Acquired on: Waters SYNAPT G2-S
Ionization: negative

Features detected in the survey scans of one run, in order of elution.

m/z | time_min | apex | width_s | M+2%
161.895 | 0.11 | 1.8e2 | 8 | -
168.908 | 0.12 | 3.6e2 | 21 | -
308.915 | 0.12 | 2.3e2 | 8 | -
680.767 | 0.14 | 3.9e2 | 13 | -
750.713 | 0.16 | 2.4e2 | 11 | -
284.931 | 0.17 | 4.5e2 | 22 | -
341.864 | 0.17 | 3.3e2 | 15 | -
278.858 | 0.17 | 2.4e2 | 20 | -
132.868 | 0.17 | 2.3e2 | 8 | -
310.859 | 0.17 | 2.2e2 | 8 | -
376.879 | 0.19 | 4.0e2 | 9 | -
628.750 | 0.19 | 3.1e2 | 9 | -
422.819 | 0.19 | 3.0e2 | 8 | -
324.898 | 0.19 | 1.8e2 | 10 | -
440.887 | 0.22 | 4.7e2 | 37 | -
738.802 | 0.22 | 3.7e2 | 10 | -
395.893 | 0.22 | 2.3e2 | 7 | -
150.939 | 0.22 | 2.3e2 | 19 | -
702.788 | 0.24 | 3.9e2 | 29 | -
514.792 | 0.24 | 3.4e2 | 17 | -
183.913 | 0.24 | 2.8e2 | 32 | -
644.752 | 0.24 | 2.8e2 | 8 | -
161.909 | 0.24 | 2.4e2 | 12 | -
227.878 | 0.24 | 2.3e2 | 13 | -
460.869 | 0.24 | 2.2e2 | 6 | -
184.951 | 0.24 | 2.2e2 | 11 | -
408.822 | 0.25 | 5.8e2 | 26 | -
152.914 | 0.25 | 4.1e2 | 17 | -
634.764 | 0.25 | 3.0e2 | 7 | -
786.740 | 0.25 | 2.8e2 | 31 | -
281.854 | 0.25 | 2.7e2 | 8 | -
270.887 | 0.25 | 2.5e2 | 9 | -
628.780 | 0.25 | 2.5e2 | 6 | -
494.909 | 0.25 | 2.4e2 | 33 | -
245.888 | 0.27 | 4.2e2 | 24 | -
446.805 | 0.27 | 2.6e2 | 13 | -
352.921 | 0.27 | 2.4e2 | 8 | -
256.912 | 0.27 | 2.3e2 | 10 | -
702.749 | 0.27 | 1.9e2 | 20 | -
475.837 | 0.29 | 3.9e2 | 25 | -
414.834 | 0.29 | 3.7e2 | 15 | -
686.780 | 0.29 | 3.4e2 | 24 | -
392.893 | 0.29 | 2.6e2 | 9 | -
592.798 | 0.29 | 2.3e2 | 6 | -
602.753 | 0.29 | 1.9e2 | 8 | -
242.874 | 0.31 | 2.4e2 | 7 | -
420.848 | 0.31 | 2.3e2 | 12 | -
323.859 | 0.31 | 1.8e2 | 8 | -
195.908 | 0.32 | 6.4e2 | 6 | -
396.871 | 0.32 | 3.7e2 | 16 | -
280.864 | 0.32 | 2.6e2 | 15 | -
385.937 | 0.32 | 2.5e2 | 9 | -
490.804 | 0.34 | 4.2e2 | 19 | -
211.908 | 0.34 | 4.0e2 | 24 | -
232.916 | 0.34 | 3.0e2 | 6 | -
356.835 | 0.34 | 2.6e2 | 17 | -
379.819 | 0.36 | 3.5e2 | 9 | -
453.925 | 0.36 | 2.7e2 | 18 | -
530.864 | 0.36 | 2.5e2 | 8 | -
161.894 | 0.36 | 2.4e2 | 14 | -
482.819 | 0.37 | 3.8e2 | 23 | -
167.920 | 0.37 | 3.0e2 | 22 | -
238.916 | 0.37 | 2.8e2 | 15 | -
360.876 | 0.37 | 2.7e2 | 15 | -
472.831 | 0.37 | 2.5e2 | 20 | -
248.860 | 0.40 | 2.9e2 | 22 | -
770.775 | 0.40 | 2.4e2 | 12 | -
567.810 | 0.40 | 2.3e2 | 12 | -
534.873 | 0.40 | 2.2e2 | 11 | -
507.807 | 0.42 | 3.7e2 | 7 | -
544.797 | 0.42 | 3.2e2 | 16 | -
502.904 | 0.42 | 2.6e2 | 26 | -
261.891 | 0.42 | 2.6e2 | 16 | -
342.871 | 0.42 | 2.5e2 | 12 | -
420.906 | 0.42 | 2.2e2 | 10 | -
754.768 | 0.42 | 2.2e2 | 13 | -
326.837 | 0.42 | 1.7e2 | 10 | -
535.842 | 0.44 | 3.5e2 | 32 | -
724.868 | 0.44 | 3.1e2 | 14 | -
421.806 | 0.44 | 1.9e2 | 11 | -
164.896 | 0.44 | 1.9e2 | 5 | -
232.925 | 0.45 | 4.3e2 | 20 | -
218.983 | 0.45 | 3.6e2 | 15 | -
508.874 | 0.45 | 3.5e2 | 31 | -
165.903 | 0.45 | 3.4e2 | 42 | -
248.901 | 0.45 | 3.2e2 | 31 | -
456.902 | 0.45 | 3.1e2 | 10 | -
738.726 | 0.45 | 3.0e2 | 13 | -
167.910 | 0.45 | 2.7e2 | 15 | -
323.854 | 0.45 | 2.3e2 | 15 | -
351.251 | 0.47 | 3.3e2 | 15 | -
246.886 | 0.47 | 2.7e2 | 14 | -
604.827 | 0.47 | 2.7e2 | 6 | -
716.755 | 0.47 | 2.6e2 | 15 | -
226.965 | 0.47 | 2.0e2 | 14 | -
801.718 | 0.47 | 1.4e2 | 5 | -
592.834 | 0.49 | 2.7e2 | 11 | -
439.821 | 0.49 | 2.7e2 | 10 | -
499.826 | 0.49 | 2.3e2 | 17 | -
521.912 | 0.49 | 2.3e2 | 11 | -
